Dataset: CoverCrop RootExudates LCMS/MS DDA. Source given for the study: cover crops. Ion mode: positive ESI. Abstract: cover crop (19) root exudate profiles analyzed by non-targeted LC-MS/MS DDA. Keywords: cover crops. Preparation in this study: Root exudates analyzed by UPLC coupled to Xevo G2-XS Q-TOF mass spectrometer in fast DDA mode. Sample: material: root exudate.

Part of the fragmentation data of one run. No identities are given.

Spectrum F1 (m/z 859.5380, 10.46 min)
859.541 100
210.028 11
850.444 8
719.385 8
814.886 8
769.973 7
839.052 7
298.194 5
456.928 4
699.789 4
831.439 4
294.188 4
284.249 4
385.180 4
856.488 4
627.089 4
649.357 4
843.563 4
235.122 4
175.136 4
737.952 4
819.455 4
370.231 3
531.192 3
535.262 3
603.190 3
252.143 3
255.116 3
319.172 3
437.056 3
562.181 3
644.296 3
788.903 3
823.476 3
826.471 3
457.253 3

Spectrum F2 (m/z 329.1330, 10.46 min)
269.191 100
243.107 43
311.175 31
243.097 31
111.005 29
129.021 28
211.107 23
201.093 19
297.187 17
211.116 16
270.192 16
173.095 16
186.094 16
227.109 15
236.126 14
283.172 12
209.086 11
244.111 11
259.101 11
199.115 10
195.117 10
225.088 10
273.114 10
296.122 10
111.011 10
240.188 10
223.104 9
238.099 8
284.186 8
241.085 8
289.136 7
173.105 7
209.104 7
311.264 7
133.099 6
243.175 6

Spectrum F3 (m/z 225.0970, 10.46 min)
195.081 100
210.111 59
167.087 36
210.102 35
197.093 29
101.954 27
165.071 26
197.134 26
211.107 26
181.108 24
196.086 22
207.123 20
182.108 15
102.933 15
153.073 15
141.073 14
209.096 14
166.078 13
166.059 13
184.090 13
155.087 12
183.118 12
127.063 11
142.081 11
98.962 11
81.072 10
156.094 10
154.082 9
208.122 9
192.102 9
192.093 9
152.066 8
218.779 7
119.084 7
152.057 7
179.087 7

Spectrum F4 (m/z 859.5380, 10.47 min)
859.531 100
773.334 11
618.170 8
89.062 6
426.214 6
579.417 6
817.677 6
825.411 6
493.948 6
703.294 5
801.597 5
576.273 5
375.870 5
557.306 5
747.444 5
165.011 5
715.245 5
159.138 5
497.259 5
690.797 5
687.241 4
774.303 4
498.129 4
585.224 4
651.378 4
814.238 4
815.579 4
317.136 4
593.309 4
115.080 4
369.789 4
533.368 4
576.798 4
599.112 4
649.383 4
697.187 4

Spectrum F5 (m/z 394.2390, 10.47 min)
312.196 100
239.183 21
197.140 16
285.210 15
313.198 11
240.183 10
199.150 9
267.163 7
239.194 7
182.111 7
253.161 6
307.151 6
333.193 6
225.168 6
252.877 6
89.058 5
165.064 5
367.285 5
151.148 5
85.100 4
179.067 4
313.217 4
339.373 4
85.073 4
104.950 4
143.091 4
86.051 4
195.116 4
225.153 4
225.852 4
242.197 4
283.166 4
323.146 4
353.160 4
354.183 4
377.308 4

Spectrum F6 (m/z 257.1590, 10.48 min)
169.100 100
143.088 31
155.087 29
91.055 27
119.049 17
161.100 16
170.106 13
181.106 11
168.105 11
120.057 10
123.116 10
129.062 10
160.092 10
142.077 9
145.102 9
239.178 8
153.076 8
155.079 8
183.117 7
143.078 7
213.127 7
146.103 6
128.058 6
123.128 6
240.123 6
157.104 6
210.109 6
176.967 5
119.028 5
188.090 5
222.140 5
107.054 5
211.149 5
119.056 5
179.085 5
210.148 5

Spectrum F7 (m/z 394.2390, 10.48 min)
312.196 100
353.174 80
197.138 79
239.184 41
239.173 38
313.196 25
119.090 18
133.099 16
209.134 16
153.017 15
377.211 13
182.118 12
168.136 12
148.113 11
181.102 11
186.143 11
268.180 11
319.254 11
271.059 11
314.988 11
334.172 11
359.311 11
185.128 11
221.121 11
239.204 11
267.068 11
313.140 11
177.107 10
242.091 10
233.131 10
297.191 10
148.080 9
173.133 9
217.003 9
296.083 9
301.035 9

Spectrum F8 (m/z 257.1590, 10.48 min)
169.102 100
155.087 41
161.093 23
143.086 22
119.051 19
212.105 18
197.142 17
123.115 15
173.104 15
121.106 14
157.103 14
227.083 14
147.084 13
159.083 13
145.102 12
242.095 11
105.073 11
133.098 11
170.101 11
142.083 10
145.093 10
174.110 9
159.116 9
156.093 9
174.101 8
211.052 8
197.125 8
183.113 7
209.104 7
120.087 7
162.096 7
120.048 7
81.070 6
95.089 6
122.107 6
145.074 6

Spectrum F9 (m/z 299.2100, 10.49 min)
109.103 100
299.212 87
69.069 59
97.100 56
143.091 52
81.074 47
95.088 46
119.058 46
281.063 44
137.131 41
107.056 41
111.085 40
121.102 39
159.114 38
165.171 38
107.088 37
212.150 37
197.094 36
176.109 34
148.073 33
186.103 27
256.203 27
127.056 26
275.118 26
205.098 25
249.255 25
187.151 24
218.165 24
123.115 23
143.083 23
187.113 23
202.119 23
225.131 23
281.193 23
229.122 23
190.126 22

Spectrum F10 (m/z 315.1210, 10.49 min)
245.074 100
246.083 13
237.129 9
211.111 8
224.124 5
238.139 4
246.073 4
280.191 4
211.099 3

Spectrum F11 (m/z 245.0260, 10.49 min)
230.050 100
166.079 23
195.081 16
209.099 15
227.061 15
182.107 14
231.057 10
192.094 9
227.054 7
210.103 6
229.038 6
153.076 6
211.109 6
212.039 6
227.073 6
86.943 5
152.068 5
189.052 5
105.065 5
202.067 5
165.068 4
187.035 4
105.072 4
81.071 4
193.110 4
163.006 4
176.099 4
205.076 4
131.087 3
231.113 3
243.092 3
135.115 3
161.090 3
167.083 3
181.105 3

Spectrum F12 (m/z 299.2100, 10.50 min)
95.088 100
109.101 47
123.120 33
62.992 31
91.023 28
151.147 24
193.948 24
146.065 23
217.097 22
111.112 22
91.053 21
137.100 21
69.072 21
67.055 20
229.145 20
115.065 19
157.103 19
216.178 19
281.194 19
81.070 18
150.095 18
173.094 18
143.085 17
85.110 17
93.069 17
283.271 17
165.154 16
81.075 15
129.071 15
211.076 15
253.174 15
195.119 15
228.133 15
153.037 14
213.147 14
171.109 14

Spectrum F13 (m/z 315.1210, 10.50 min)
245.072 100
237.128 27
211.107 11
246.066 10
246.083 8
209.104 5
269.198 5
171.086 5
280.200 5
211.119 5
109.067 4
198.110 4
264.155 4
225.126 4
203.131 3
269.187 3
223.119 3
224.112 3
83.084 3
231.052 3
258.219 3
243.126 3
238.132 3

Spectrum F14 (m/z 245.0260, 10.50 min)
230.049 100
166.078 65
230.063 61
192.094 56
182.116 42
227.056 41
209.101 36
202.051 31
181.103 31
227.071 30
195.074 29
145.060 28
202.061 24
167.089 20
182.108 18
209.106 18
129.063 18
154.081 17
211.113 16
197.070 15
82.030 14
91.054 14
145.096 13
155.090 13
102.046 12
117.068 12
165.069 12
201.088 12
210.106 12
228.150 12
161.115 11
189.046 11
216.062 11
183.111 10
195.059 10
217.112 10

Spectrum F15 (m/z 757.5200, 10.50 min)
101.061 100
217.144 18
479.156 11
159.109 11
238.153 9
489.132 9
180.145 7
239.240 7
377.344 6
117.094 6
225.123 6
260.151 6
515.074 6
654.246 6
695.510 6
281.055 5
386.165 5
405.244 5
391.236 5
678.960 5
201.126 5
327.135 5
618.214 5
675.421 5
313.181 5
743.056 5
409.195 4
474.249 4
135.082 4
171.118 4
295.165 4
313.198 4
387.190 4

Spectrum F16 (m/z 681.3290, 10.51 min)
681.324 100
370.196 14
353.176 9
599.360 8
369.133 8
597.129 6
123.089 6
550.232 5
275.201 5
517.356 5
671.853 5
302.713 5
523.227 5
611.985 5
624.328 5
647.389 5
185.136 5
250.924 5
269.249 5
494.488 5
539.410 5
558.128 5
559.103 5
74.096 5
298.193 5
532.262 4
592.292 4
619.042 4
238.945 4
293.117 4
531.256 4
100.113 4

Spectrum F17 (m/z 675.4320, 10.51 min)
364.262 100
365.272 8

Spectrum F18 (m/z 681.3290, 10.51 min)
681.338 100
465.762 6
500.375 5
212.116 5
369.170 4
545.201 4
272.138 4
525.327 4
574.220 4
640.386 4
367.199 4
645.363 4
428.300 3
209.117 3
531.267 3
199.155 3
216.122 3
265.149 3
519.479 3
214.140 3
308.211 3
390.237 3
419.190 3
419.211 3
349.152 2
385.171 2
581.336 2
299.126 2
353.183 2
507.114 2
281.182 2
298.243 2
317.111 2
351.120 2
408.179 2
446.217 2

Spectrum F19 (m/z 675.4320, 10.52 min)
364.265 100
365.266 8

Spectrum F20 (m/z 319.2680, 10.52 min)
95.085 100
81.069 77
107.087 62
79.056 55
93.071 44
135.117 44
279.095 36
91.059 36
238.003 22
147.123 21
189.084 21
219.214 20
278.250 19
119.089 19
81.075 18
115.054 16
175.150 16
163.146 16
301.298 15
123.118 15
264.065 15
133.106 15
67.056 14
201.039 14
119.096 13
262.148 12
96.092 12
194.885 12
286.171 12
290.104 12
110.110 11
124.089 11
250.232 11
231.079 10
238.073 10
65.038 10

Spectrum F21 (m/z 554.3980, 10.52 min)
211.110 100
554.400 9
429.329 7
196.096 7
413.698 6
386.184 6
133.092 5
325.290 5
467.389 4
381.371 4
102.058 4
177.117 3
536.351 3
149.032 3
518.367 3
414.181 3
492.298 3
239.083 3
519.316 3

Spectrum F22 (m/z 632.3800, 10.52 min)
547.238 100
103.087 94
380.149 60
592.273 60
246.177 50
297.241 49
315.006 47
479.298 46
139.120 45
609.358 45
313.186 42
373.130 41
298.247 40
550.455 40
568.267 37
518.281 36
555.105 36
297.179 35
179.099 33
281.199 32
548.236 32
156.098 31
435.249 31
477.275 31
261.154 29
332.855 28
445.239 28
506.304 28
599.349 28
145.123 27
146.089 27
434.223 27
621.412 27
115.075 26
338.120 26
604.362 26

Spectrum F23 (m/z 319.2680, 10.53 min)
95.083 100
67.053 81
121.062 80
95.092 69
144.883 65
278.250 65
82.076 64
99.082 59
79.051 55
93.067 55
95.053 54
189.173 54
123.121 52
97.063 51
133.099 51
149.129 51
229.041 51
65.038 50
175.065 48
95.099 47
279.233 46
155.042 45
96.916 43
276.091 41
316.965 39
81.068 36
97.101 36
121.102 33
122.113 33
148.028 33
279.101 32
109.105 31
237.207 31
96.087 30
135.112 30
147.121 30

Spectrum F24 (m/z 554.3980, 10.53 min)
211.112 100
89.056 12
237.129 10
408.699 10
536.347 9
519.275 8
408.209 8
279.181 7
283.172 7
97.070 6
416.666 6
166.088 6
213.109 5
196.094 5
285.154 5
272.978 5
409.351 5
429.312 5
240.268 5
260.981 5
429.142 5
212.114 4
223.065 4
279.162 4
352.858 4
147.106 4
338.106 4
496.280 4
113.128 4
138.095 4
211.162 4
315.288 4
324.789 4
337.418 4

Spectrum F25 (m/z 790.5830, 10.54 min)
790.586 100
133.095 24
773.570 19
774.574 16
177.128 13
265.176 12
89.062 10
177.111 10
309.193 10
335.213 9
530.323 9
315.293 8
464.283 8
271.264 8
133.083 7
272.263 7
456.150 7
467.195 7
159.110 6
89.066 5
383.181 5
85.106 5
681.016 5
617.201 5
759.915 5
99.116 4
748.377 4
175.134 4
183.211 4
610.246 4
118.097 4
301.181 4
169.104 4
183.074 4
423.204 4
131.077 4

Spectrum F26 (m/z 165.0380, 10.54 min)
124.087 100
163.066 33
107.053 29
77.039 24
132.076 21
139.065 20
115.057 18
123.081 17
123.029 16
123.075 16
119.083 15
136.088 15
84.016 13
139.053 13

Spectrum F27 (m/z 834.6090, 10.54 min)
834.604 100
362.200 28
133.088 26
817.596 20
315.296 15
750.348 15
177.122 14
791.763 13
818.579 12
579.457 12
646.726 12
486.303 11
310.144 11
636.383 11
97.105 10
652.080 9
459.285 9
659.860 9
693.198 9
668.347 8
282.234 8
175.102 8
812.366 8
89.060 7
357.184 7
521.259 7
221.144 7
309.188 7
349.225 7
217.188 6
564.713 6
710.103 6
818.618 6
223.159 6
407.294 6
773.284 6

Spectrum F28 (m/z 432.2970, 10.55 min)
391.229 100
416.232 97
250.137 92
351.187 61
145.112 52
415.175 50
152.114 48
347.163 45
249.163 42
267.171 42
415.037 41
333.269 38
415.230 38
121.100 36
175.085 36
345.117 36
219.113 35
183.120 33
115.075 32
174.130 32
259.148 32
271.203 32
131.087 30
155.084 30
350.017 30
355.219 30
79.052 29
281.143 29
289.214 29
378.192 29
187.111 27
401.229 27
418.166 27

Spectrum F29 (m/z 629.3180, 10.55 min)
629.323 100
611.321 15
334.159 14
330.201 14
333.136 11
138.071 10
211.118 10
313.147 9
357.199 9
295.176 7
272.178 7
331.181 7
589.401 7
614.844 6
240.108 6
89.059 6
97.013 6
314.197 5
376.238 5
368.190 5
591.966 5
446.126 5
374.251 5
340.142 5
528.272 5
536.808 5
545.283 5
217.087 4
291.098 4
334.206 4
345.177 4
454.061 4
255.155 4
314.148 4
348.077 4
294.138 4

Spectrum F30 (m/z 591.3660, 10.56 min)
309.132 100
434.327 24
551.341 20
531.395 20
319.188 19
550.350 18
225.085 17
551.315 17
570.834 16
551.372 16
297.194 15
301.070 15
381.199 13
250.178 12
199.152 12
242.284 12
310.209 11
224.117 11
303.195 11
482.953 11
562.865 11
245.081 10
397.685 10
505.271 10
552.247 10
265.174 10
433.252 10
156.039 10
294.190 10
447.233 9
125.062 9
210.106 9
269.121 9
273.085 9

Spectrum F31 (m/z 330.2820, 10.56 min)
211.111 100
195.113 79
285.192 76
289.264 63
161.042 62
289.248 60
212.115 57
299.165 57
189.095 56
157.014 55
185.097 52
285.176 49
227.101 45
162.091 44
181.108 44
243.120 43
257.137 41
154.061 40
206.162 37
315.158 37
169.066 35
257.126 35
292.090 35
115.056 34
245.215 34
265.166 34
234.112 33
269.144 33
129.065 32
167.088 32
257.150 30
289.211 30
283.110 29
283.228 29
313.187 29
117.074 28

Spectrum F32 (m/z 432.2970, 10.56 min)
122.107 100
272.058 98
105.075 95
131.088 84
267.181 74
345.236 67
255.182 66
240.168 64
282.001 57
109.100 49
232.129 49
391.173 49
111.119 46
305.039 46
169.104 44
404.238 44
238.104 41
263.178 41
263.911 41
313.103 39
321.195 39
333.232 39
112.109 38
349.210 38
164.065 36
295.166 36
207.076 34
318.208 34
97.062 33
123.085 33
226.058 33
277.154 33
281.158 33
311.295 33
351.198 33
290.210 31

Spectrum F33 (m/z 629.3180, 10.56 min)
629.321 100
531.271 29
588.395 22
611.380 21
288.310 19
261.159 17
252.182 14
319.231 12
485.223 12
368.835 12
305.194 11
320.151 11
565.395 10
353.124 10
529.130 9
108.081 9
236.118 9
604.319 9
100.114 9
441.001 9
459.244 9
135.113 8
237.131 8
329.142 8
335.188 8
347.058 8
531.250 8
551.333 8
599.207 8
216.167 8
255.237 8
283.169 8
523.310 8
546.969 8
616.579 8
87.082 8

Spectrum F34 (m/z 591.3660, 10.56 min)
591.375 100
309.131 65
309.143 30
211.113 26
419.388 19
468.180 12
269.251 10
523.197 10
361.305 9
575.362 9
256.159 9
263.072 9
278.191 9
459.337 9
517.365 8
177.110 8
229.125 8
327.172 8
133.085 8
529.214 8
263.183 7
286.189 7
385.180 7
449.685 7
550.267 7
239.187 7
392.226 7
234.187 7
410.748 7
196.877 6
279.164 6
365.213 6
525.240 6

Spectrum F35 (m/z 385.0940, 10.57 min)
345.180 100
204.992 21
345.221 19
84.063 11
179.004 9
325.993 9
344.222 8
221.110 7
344.258 7
281.071 7
322.114 6
362.059 6
125.056 6
343.295 6
378.038 6
81.073 5
105.068 5
181.124 5
221.886 5
253.125 5
278.163 5
345.250 5
211.110 5
223.064 5
237.134 5
292.686 5
130.059 5
147.080 5
160.992 5
197.012 5
207.021 5
249.162 5
266.065 5
296.136 5
305.104 5
356.191 5

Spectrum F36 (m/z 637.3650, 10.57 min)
637.369 100
213.102 9
575.260 7
621.321 6
596.311 6
488.262 5
381.285 5
263.185 4
297.147 4
311.186 4
297.188 4
413.229 4
567.253 4
283.183 4
478.340 4
529.984 4
606.209 4
573.303 3
439.354 3
503.837 3
544.406 3
578.842 3
594.344 3
100.115 3
325.185 3
438.225 3
493.289 3
597.428 3
601.352 3
343.135 3
488.340 3
538.257 3
555.396 3
596.456 3

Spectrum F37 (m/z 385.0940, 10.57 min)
345.181 100
316.145 26
264.146 14
157.038 13
370.246 13
345.079 10
99.051 10
344.205 8
323.253 8
159.123 8
270.219 8
367.334 8
173.976 7
345.230 7
173.043 6
344.249 6
123.118 6
279.206 6
293.179 6
299.162 6
303.036 6
97.102 6
139.029 6
150.102 6
151.076 6
327.220 6
116.990 5
148.035 5
195.114 5
294.093 5
303.108 5
307.986 5
343.185 5
368.256 5

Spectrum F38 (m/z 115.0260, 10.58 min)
89.043 100
63.025 71
89.035 56
62.019 42
63.021 38
87.023 32
75.008 14
62.014 13
65.057 12
65.041 12
74.016 10

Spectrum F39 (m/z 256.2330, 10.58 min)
116.114 100
130.121 58
105.072 28
199.144 28
145.101 25
183.114 25
210.224 25
131.088 24
107.094 20
175.145 19
228.218 17
114.102 16
121.099 16
81.074 16
102.091 16
199.134 16
123.053 14
146.106 14
168.084 14
172.106 14
135.115 14
128.064 13
93.069 13
158.156 13
172.084 13
198.104 13
68.053 12
72.043 12
170.099 11
179.057 11
193.098 11
146.098 11
201.165 11
215.135 11

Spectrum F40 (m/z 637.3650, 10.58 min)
296.168 100
212.095 89
598.719 89
591.351 69
419.211 53
285.204 45
212.120 43
620.391 43
491.223 40
580.091 38
608.010 38
578.281 36
592.867 36
309.158 34
189.063 33
596.239 33
397.150 31
492.308 30
589.198 30
621.320 30
439.200 29
314.195 27
276.817 26
279.173 26
307.165 25
311.169 25
619.290 25
579.330 24
620.376 24
626.823 24
189.090 23
323.301 23
117.102 22
539.396 22
559.769 22
